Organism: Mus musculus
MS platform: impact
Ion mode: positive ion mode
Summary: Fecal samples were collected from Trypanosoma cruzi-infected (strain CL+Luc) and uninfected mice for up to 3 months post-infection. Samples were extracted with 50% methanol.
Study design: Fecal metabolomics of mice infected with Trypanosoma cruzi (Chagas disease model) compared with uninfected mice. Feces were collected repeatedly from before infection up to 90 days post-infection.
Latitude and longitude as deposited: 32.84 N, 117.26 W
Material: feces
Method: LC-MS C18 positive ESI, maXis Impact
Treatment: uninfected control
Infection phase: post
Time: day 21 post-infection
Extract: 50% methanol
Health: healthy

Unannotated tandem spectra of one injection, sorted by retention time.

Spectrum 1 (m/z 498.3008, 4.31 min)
Ion m/z	Int.
86.1009	4
104.1115	4
125.0042	5
126.0263	16
147.1207	2
159.1210	5
161.1357	2
184.0776	100
185.0813	6
199.1519	3
208.0693	3
227.1471	2
319.2462	4
337.2566	10
338.2594	2
355.2652	5
462.2682	8
463.2751	2
478.2962	5
480.2802	4

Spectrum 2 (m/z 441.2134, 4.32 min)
Ion m/z	Int.
117.0383	4
145.0328	31
146.0363	4
149.0641	4
177.0589	100
178.0621	12
248.1317	3
265.1583	10

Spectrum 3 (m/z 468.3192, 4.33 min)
Ion m/z	Int.
86.1007	3
95.0644	4
95.0907	3
109.1067	2
110.0760	56
111.0785	4
112.0914	2
119.0921	3
120.0871	3
121.1048	2
133.1042	2
147.1235	3
149.1367	3
156.0812	100
157.0846	9
180.1065	6
199.1840	3
227.1813	2
277.2195	2
342.1582	4
343.1627	3
420.2878	2
422.3041	14
423.3053	5
424.3143	3
466.2912	7

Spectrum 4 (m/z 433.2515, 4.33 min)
Ion m/z	Int.
81.0753	2
86.1011	5
99.0842	3
116.0749	2
119.0890	3
120.0683	4
120.0860	3
121.1057	5
124.0440	3
125.0994	3
130.0699	4
132.1085	2
133.1046	5
135.1225	3
146.0879	3
147.1192	5
149.1341	4
155.1136	3
156.0810	3
157.1039	3
159.0940	6
159.1189	3
228.0528	2
229.0785	4
247.0854	5
273.1831	3
287.1220	4
295.2307	2
303.1782	5
351.1906	11
361.2224	100
362.2264	22
363.2257	4
369.1976	10
375.2406	3
430.3114	2

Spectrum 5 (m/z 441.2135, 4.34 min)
Ion m/z	Int.
117.0380	4
145.0327	33
146.0363	4
149.0642	4
177.0587	100
178.0621	11
248.1322	3
265.1588	9

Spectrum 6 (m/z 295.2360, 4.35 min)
Ion m/z	Int.
81.0747	15
83.0908	15
93.0758	14
95.0555	13
95.0865	14
105.0757	19
107.0554	10
107.0914	21
109.0698	15
110.0650	37
119.0905	23
120.0483	16
120.0857	15
124.0804	84
125.0872	59
126.0930	32
135.1201	10
136.0806	24
137.0856	10
145.1058	16
148.0797	12
151.1172	27
163.1163	14
164.0739	50
180.1065	17
211.1271	52
212.1332	15
225.1416	36
226.1488	11
269.1295	15
270.1401	13
271.1442	25
277.2212	16
283.1446	33
285.1623	100
286.1625	15

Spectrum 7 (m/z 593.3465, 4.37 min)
Ion m/z	Int.
343.1682	100
344.1747	76
345.1781	16
466.2358	7
467.2421	6
468.2509	18
469.2574	14
470.2621	4
591.3193	19

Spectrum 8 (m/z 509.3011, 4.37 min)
Ion m/z	Int.
85.0336	24
95.0910	5
107.0910	4
121.1054	4
126.0263	42
130.0899	6
144.1064	13
145.1088	3
162.1179	6
177.1684	9
180.1060	11
195.1774	11
223.1723	3
240.1975	3
241.1849	5
255.1736	9
259.1944	27
260.1972	7
297.2106	16
298.2126	4
303.1730	4
325.2018	6
330.1756	18
331.1806	4
337.1779	3
343.1677	6
343.2102	6
344.1751	4
348.1879	9
349.1924	3
383.2948	13
384.2777	100
385.1449	3
385.2809	26
471.2878	5
489.3022	3

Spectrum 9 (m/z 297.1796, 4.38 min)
Ion m/z	Int.
81.0740	7
83.0915	10
93.0754	9
96.0858	13
106.0686	5
107.0899	5
110.0648	35
121.0927	6
124.0805	90
125.0867	35
126.0958	17
127.0966	5
133.0696	5
136.0805	24
164.0742	36
165.0785	8
166.0935	9
178.0909	5
180.1073	11
196.0983	4
210.1198	9
211.1270	50
212.1315	25
223.1249	5
225.1434	27
239.1541	8
265.1409	5
269.1332	19
270.1375	22
271.1465	18
272.1460	5
283.1493	32
284.1510	6
285.1620	100
286.1671	18
287.1710	4

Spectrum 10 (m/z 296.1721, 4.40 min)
Ion m/z	Int.
79.0598	5
81.0628	6
83.0883	5
91.0601	5
93.0755	5
95.0909	6
96.0858	13
105.0759	4
107.0538	6
108.0855	6
110.0649	52
124.0802	100
125.0872	32
126.0950	13
136.0803	33
162.0957	5
164.0749	32
166.0895	6
180.1081	15
197.1094	7
210.1191	7
211.1276	48
212.1319	23
224.1378	5
225.1417	22
226.1491	12
239.1593	8
265.1345	8
269.1322	10
270.1416	9
271.1471	15
282.1411	10
283.1503	12
284.1543	7
285.1617	80
286.1688	11

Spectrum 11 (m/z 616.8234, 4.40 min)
Ion m/z	Int.
120.0855	47
136.0803	84
148.0056	14
159.0979	13
175.1232	21
207.1165	100
208.1217	18
213.0886	24
235.1123	95
236.1160	14
263.1447	29
325.1550	15
327.1546	13
334.1780	32
337.2576	25
343.1657	30
360.1586	25
365.1505	61
366.1549	33
373.1786	78
462.2682	22
464.2220	30
465.2277	15
469.2557	43
484.2530	17
490.2356	21
491.2415	14
496.2491	13
519.3828	38
520.2725	18
520.3842	13
536.2407	23
540.0060	16
613.3043	36
614.3063	27
615.3121	38

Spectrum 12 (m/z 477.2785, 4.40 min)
Ion m/z	Int.
107.0900	3
109.1071	3
119.0894	4
120.0858	3
121.1048	4
124.0790	3
126.0272	12
130.0916	3
133.1064	4
135.1191	3
137.0636	3
145.1031	3
156.0844	7
157.1010	4
159.1225	3
161.1398	3
163.0763	3
183.1212	4
185.1330	4
187.1492	5
188.0747	3
208.0656	3
223.1505	3
247.0870	3
269.1919	3
295.2301	3
315.1404	5
333.1765	3
337.2570	5
351.1882	3
405.1812	3
405.2478	100
406.2505	25
407.2560	3
462.2753	3
475.3509	3

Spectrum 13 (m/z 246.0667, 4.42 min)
Ion m/z	Int.
115.0589	3
154.0701	2
156.0866	2
159.0314	3
166.0698	5
167.0754	2
182.0634	15
194.0632	6
195.0676	2
200.0557	4
204.0517	5
212.0737	6
228.0513	100
229.0547	14
230.0496	3

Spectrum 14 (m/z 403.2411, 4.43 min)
Ion m/z	Int.
331.2122	100
332.2144	14
333.2185	2

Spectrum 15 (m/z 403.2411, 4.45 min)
Ion m/z	Int.
331.2123	100
332.2161	17

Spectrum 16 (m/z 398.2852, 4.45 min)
Ion m/z	Int.
85.0708	5
91.0594	6
95.0909	6
103.0806	24
105.0740	3
107.0901	4
110.0777	4
117.0751	4
119.0878	4
131.0742	100
132.0794	4
133.1057	5
135.0852	4
135.1231	4
145.0677	4
145.1054	5
147.0831	5
147.1216	5
159.1212	4
163.0808	3
189.1195	7
190.0944	3
231.1774	3
263.0891	5
273.1845	5
281.0903	3
309.0779	7
326.0903	4
331.2141	19
344.2629	4
346.2748	3
361.2891	8
362.2672	3
364.2904	8
379.2975	6
396.2511	5

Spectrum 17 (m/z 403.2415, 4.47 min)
Ion m/z	Int.
331.2121	100
332.2155	17
333.2165	2

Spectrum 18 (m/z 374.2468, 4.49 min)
Ion m/z	Int.
67.0598	14
79.0590	15
81.0750	75
83.0902	16
91.0590	13
93.0754	29
95.0907	100
105.0748	30
107.0901	46
109.1056	76
119.0910	27
121.1054	37
123.1212	29
131.0907	17
133.1057	41
135.1203	34
137.1017	13
137.1373	14
145.1060	28
147.1222	42
149.1370	18
159.1220	30
161.1383	28
163.1519	12
175.1515	15
177.1321	13
185.1352	12
197.1376	11
243.2148	14
247.1737	11
261.1904	13
261.2248	31
279.2362	46
295.2142	20
313.2224	24
355.2632	25

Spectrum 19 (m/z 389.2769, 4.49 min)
Ion m/z	Int.
93.0748	14
95.0892	31
107.0901	25
109.1063	12
119.0897	11
121.1056	18
131.0898	14
133.1051	23
135.1216	21
143.0898	18
145.1069	30
147.1218	25
149.1008	17
157.1054	14
159.1204	23
161.1387	14
169.1050	12
171.1216	14
173.1371	14
181.1346	10
183.1225	12
185.1369	18
197.1366	23
199.1530	24
211.1507	23
213.1657	11
225.1678	23
245.1574	12
252.1933	11
271.1697	14
311.2047	11
335.2422	26
353.2503	100
354.2547	26
371.2594	40
372.2675	13

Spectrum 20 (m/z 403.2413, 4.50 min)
Ion m/z	Int.
331.2122	100
332.2156	17
333.2177	2

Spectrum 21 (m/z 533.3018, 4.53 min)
Ion m/z	Int.
85.0337	15
95.0905	8
110.0762	4
121.1066	5
126.0262	51
130.0701	5
133.1069	7
135.0853	8
137.1020	5
144.1058	20
145.1057	13
147.1198	8
149.1009	8
159.1221	6
161.1405	5
162.1178	11
175.1148	4
185.1332	4
187.1501	6
201.1677	7
203.0848	5
211.1521	15
219.1789	6
229.1613	16
247.1729	43
248.1746	5
321.2128	5
349.2027	5
354.1749	8
372.1839	11
407.2921	18
408.2777	100
409.2815	23
410.2858	5
483.3577	11
501.3702	10

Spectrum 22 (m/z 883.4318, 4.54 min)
Ion m/z	Int.
137.0647	6
201.0592	3
250.1463	8
267.1735	6
291.0678	3
298.1098	4
315.1369	13
316.1382	2
323.0946	75
324.0982	16
325.1040	3
347.1597	3
411.1957	2
420.1471	3
422.1627	16
423.1683	3
437.1732	11
439.1891	54
440.1922	15
441.1992	2
470.2335	2
493.1983	13
494.2031	3
589.2566	20
590.2581	7
615.2342	16
616.2373	7
617.2512	100
618.2546	44
619.2556	8

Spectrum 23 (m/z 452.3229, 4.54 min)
Ion m/z	Int.
93.0755	8
95.0644	9
107.0898	11
110.0757	100
133.1071	7
137.0634	23
141.0954	8
145.1059	18
147.1205	9
149.1001	8
151.1172	8
156.0808	88
157.1062	8
159.1221	11
161.1358	9
177.0573	9
199.1511	8
211.1528	8
213.1659	9
215.1835	8
228.0510	15
241.1960	7
253.1995	27
255.2137	12
271.2088	13
281.2284	12
287.2041	8
395.2992	17
397.3135	21
398.3156	7
404.2885	10
406.3103	54
407.3118	15
408.3197	12
415.3244	16
450.2968	23

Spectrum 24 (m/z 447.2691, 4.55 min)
Ion m/z	Int.
81.0770	5
95.0916	4
107.0901	7
109.1061	5
110.0759	6
119.0907	6
121.1065	4
124.0798	9
131.0908	4
133.1049	5
134.0312	12
135.1212	4
136.0648	7
140.1120	8
145.1064	8
147.1227	6
149.1368	4
156.0816	7
157.1050	4
159.1213	7
173.1360	5
185.1363	4
187.1516	4
211.1508	4
213.1690	5
223.1362	6
253.1961	14
255.2125	5
271.2102	5
287.2040	5
351.1890	4
375.2384	100
376.2414	22
395.2944	9
397.3119	4
413.3064	6

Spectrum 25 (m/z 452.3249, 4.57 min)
Ion m/z	Int.
93.0742	12
109.1057	11
110.0759	100
112.0890	11
119.0906	16
137.0622	12
145.1068	16
147.1217	19
149.1359	13
156.0813	84
159.1209	30
161.1368	19
165.0971	13
173.1365	13
199.1522	11
211.1506	12
213.1674	12
215.1825	14
253.2003	30
254.2036	12
255.2124	12
271.2099	25
281.2298	17
287.2080	15
377.2411	13
379.3018	16
395.3013	15
396.3024	13
397.3152	27
398.3140	14
404.2974	13
406.3104	45
407.3109	21
415.3243	19
449.2615	12
450.2929	25

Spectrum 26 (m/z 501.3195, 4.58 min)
Ion m/z	Int.
86.1018	8
98.1009	27
99.1049	4
107.0895	2
116.0755	17
119.0908	2
126.0262	4
131.0918	3
132.0854	12
133.1069	2
134.1011	16
135.1056	3
147.1203	2
149.0995	2
159.1196	2
161.1374	2
208.0664	3
213.1696	3
217.1734	50
218.1783	9
229.1592	12
230.1615	2
245.1680	100
246.1712	20
273.1623	55
274.1670	12
337.2548	4
345.1469	11
346.1513	2
363.1591	7
386.2474	2
434.3005	2
462.2685	5
463.2753	3
498.3203	6
499.3196	3

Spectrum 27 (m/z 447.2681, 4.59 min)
Ion m/z	Int.
105.0736	2
107.0916	3
109.0708	2
109.1052	3
124.0805	7
136.0667	2
140.1121	6
143.0909	3
145.1056	2
147.1180	5
151.1163	3
159.1204	5
161.1382	3
171.1218	3
173.1381	3
199.1503	2
242.0309	2
253.1972	7
255.2126	2
271.2076	8
283.2058	2
317.1943	2
351.1867	2
375.2380	100
376.2422	22
377.2389	2
397.3104	3
445.2626	2

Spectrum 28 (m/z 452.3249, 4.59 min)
Ion m/z	Int.
107.0909	13
110.0757	85
119.0899	11
133.1062	20
143.1105	10
145.1076	18
147.1231	12
149.1020	10
149.1377	14
156.0819	100
157.1068	16
159.1218	24
171.1210	19
173.1350	10
185.1380	17
187.1530	14
197.1344	10
199.1508	11
213.1676	17
227.1866	10
253.1991	36
254.2013	11
271.2094	27
281.2303	11
295.2453	13
321.2604	10
339.2731	10
379.3044	17
397.3130	39
398.3159	12
406.3100	51
407.3073	27
408.3238	12
415.3221	33
449.2617	14
450.3001	19

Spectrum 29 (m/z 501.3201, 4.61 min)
Ion m/z	Int.
86.1013	10
95.0895	4
98.1021	36
105.0756	4
110.0761	7
116.0765	23
119.0898	5
121.1060	4
123.0853	4
123.1216	4
126.0272	8
132.0859	13
134.1012	16
135.1222	4
145.1065	6
162.0559	5
169.1065	4
187.1533	4
189.1339	5
208.0654	4
211.1524	5
217.1738	63
218.1754	7
229.1590	10
245.1690	100
246.1717	19
273.1635	37
274.1681	8
317.0687	4
319.2423	4
337.2548	7
345.1458	4
462.2730	6
463.2792	4
498.3224	8
499.3206	4

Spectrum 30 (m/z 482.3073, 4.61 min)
Ion m/z	Int.
107.0889	14
110.0758	51
121.1054	19
126.0263	83
131.0750	12
133.1062	17
135.1217	18
145.1054	17
147.1219	17
149.1375	16
156.0813	100
159.1222	16
161.1367	33
163.1166	11
163.1535	12
171.1219	11
175.1530	25
187.1522	13
189.1672	13
199.1519	11
201.1690	54
202.1700	16
208.0685	41
211.1516	12
215.1841	44
229.1993	12
302.1453	10
321.2610	25
331.1675	15
339.2718	44
340.2775	11
358.1549	29
359.1626	69
464.2861	90
465.2880	30
480.3074	19

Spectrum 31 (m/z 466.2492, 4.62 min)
Ion m/z	Int.
86.1021	18
107.0919	8
109.1064	11
112.0801	14
121.1061	12
124.1159	12
126.0265	33
133.1058	14
135.1225	15
145.1063	8
147.1218	11
149.1365	13
159.1205	12
160.0832	20
161.1364	14
166.0906	8
169.1372	23
173.1360	8
175.1516	9
181.1374	46
187.1515	8
199.1512	10
201.1680	24
208.0676	15
209.1330	14
215.1833	16
225.1641	100
226.1654	13
229.1592	8
253.1601	25
273.1659	20
279.1750	20
279.2357	20
339.2697	14
345.1511	25
464.2831	28

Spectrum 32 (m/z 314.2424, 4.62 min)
Ion m/z	Int.
81.0764	5
85.0334	100
93.0749	6
95.0909	7
103.0457	4
107.0910	11
109.1055	22
121.1061	4
133.0679	8
135.1199	11
137.1021	4
143.0876	4
144.1070	14
149.1037	6
151.1159	6
153.1305	15
183.1229	4
185.1032	4
187.0873	4
213.1187	5
240.0923	4
241.1048	8
243.1198	5
255.1166	5
255.1629	15
269.1353	4

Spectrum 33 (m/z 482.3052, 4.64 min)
Ion m/z	Int.
107.0906	10
109.1063	10
110.0758	20
119.0899	11
121.1054	9
126.0265	57
133.1067	12
135.1207	10
145.1052	10
147.1212	11
149.1365	10
156.0818	30
159.1213	16
161.1373	18
173.1350	9
175.1513	12
177.1325	11
201.1672	25
208.0689	31
213.1664	10
215.1836	27
227.1476	10
271.1466	13
299.1421	17
302.1459	10
321.2620	12
330.1621	17
331.1678	31
337.2551	10
339.2730	23
358.1561	47
359.1623	100
360.1667	18
462.2709	10
464.2845	41
465.2906	13

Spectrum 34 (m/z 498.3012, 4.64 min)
Ion m/z	Int.
107.0894	21
126.0273	100
133.1056	22
135.1222	18
145.1058	15
147.1206	20
149.1362	13
156.0808	18
157.1046	16
159.1211	35
161.1376	16
163.1161	17
175.1525	17
184.0779	15
185.1366	21
199.1521	33
201.1671	21
208.0678	54
209.1356	27
211.1508	17
213.1686	20
215.1825	22
225.1671	13
227.1469	46
229.1621	15
243.1796	13
245.1706	16
319.2449	27
337.2559	65
338.2546	16
339.2695	24
462.2692	88
463.2751	22
464.2853	70
465.2885	14
496.3007	13

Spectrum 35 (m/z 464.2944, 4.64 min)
Ion m/z	Int.
95.0915	10
105.0741	12
107.0914	15
126.0265	60
133.1059	16
135.1206	10
145.1069	23
147.1208	26
149.1381	15
157.1015	10
159.1207	17
161.1373	22
163.1525	11
173.1364	12
175.1539	13
185.1353	11
187.1501	14
199.1517	12
201.1670	44
208.0677	15
209.1328	14
215.1835	21
225.1647	20
227.1456	15
227.1851	11
279.2334	11
319.2491	11
320.0905	12
321.2618	11
331.2123	18
337.2538	21
339.2742	21
389.2175	86
390.2178	24
461.2396	100
462.2423	37

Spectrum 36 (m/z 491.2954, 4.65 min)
Ion m/z	Int.
95.0886	3
109.1073	4
121.1079	3
123.0857	3
126.0258	3
133.1043	4
145.1055	4
147.1198	5
149.0996	9
159.1210	3
161.1382	4
171.1199	3
175.1498	3
177.0592	3
180.1050	4
189.1264	3
209.1375	4
211.1508	3
213.1327	3
227.1451	3
241.1629	3
304.1956	3
318.2797	3
330.2090	4
355.2650	3
367.1308	21
368.1380	16
369.1410	5
369.2001	3
412.2869	3
419.2650	100
420.2672	20
421.2702	4
433.2760	3
476.3062	3
489.3218	3

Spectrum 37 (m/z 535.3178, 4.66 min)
Ion m/z	Int.
85.0336	16
95.0910	3
107.0905	4
109.1059	3
111.0853	3
119.0902	4
121.1054	10
126.0267	49
131.0904	3
133.1052	6
135.1215	5
137.1006	10
144.1063	18
145.1062	3
147.1204	8
148.0086	4
149.1014	3
151.1180	4
162.1160	6
203.1836	6
213.1668	9
221.1939	5
231.1792	9
249.1887	42
250.1910	6
333.2090	5
337.2545	3
351.2206	7
356.1906	5
374.2028	8
375.2056	3
409.3100	18
410.2930	100
411.2967	28
462.2710	9
463.2782	3

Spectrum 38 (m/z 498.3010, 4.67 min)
Ion m/z	Int.
110.0765	25
126.0270	100
133.1049	25
135.1215	20
147.1208	26
156.0807	48
159.1219	28
161.1379	29
171.1219	16
173.1358	14
175.1526	16
185.1367	18
199.1524	32
201.1665	30
208.0678	54
209.1359	32
211.1514	19
213.1696	21
215.1826	20
227.1468	46
229.1630	16
241.1628	14
241.1964	16
243.1770	14
245.1673	17
248.0975	15
273.1606	14
302.1432	14
319.2448	30
321.2576	16
337.2554	64
338.2590	21
339.2706	29
462.2693	83
463.2697	27
464.2812	64

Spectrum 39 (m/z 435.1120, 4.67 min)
Ion m/z	Int.
107.0905	5
109.1052	6
123.0848	4
124.0435	7
133.1062	6
135.1225	5
145.1048	4
146.0329	5
147.1217	6
149.1008	5
149.1389	6
159.1213	7
164.0775	7
170.1053	7
177.0584	3
185.1365	3
187.1512	4
188.0389	6
216.1087	18
218.1065	4
228.0514	89
228.1089	4
229.0591	100
230.0616	16
231.0558	6
240.1099	5
276.1271	4
289.2190	4
293.2109	4
300.1322	3
316.1672	3
368.2322	4
369.2014	5
397.3107	4
414.2308	5
417.0908	7

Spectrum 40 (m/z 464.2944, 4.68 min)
Ion m/z	Int.
93.0742	6
95.0901	6
109.1061	8
121.1062	8
126.0269	22
135.1232	10
145.1055	7
147.1212	13
156.0835	7
157.1050	7
159.1206	12
161.1367	12
163.1189	6
173.1371	7
175.1537	9
177.1288	9
185.1364	8
199.1532	11
201.1675	18
208.0651	10
211.1514	9
213.1261	6
213.1668	8
215.1835	17
225.1655	7
271.2103	7
319.2456	8
321.2643	7
331.2145	20
337.2559	11
339.2793	6
389.2170	100
390.2254	22
403.2364	7
461.2392	85
462.2429	32
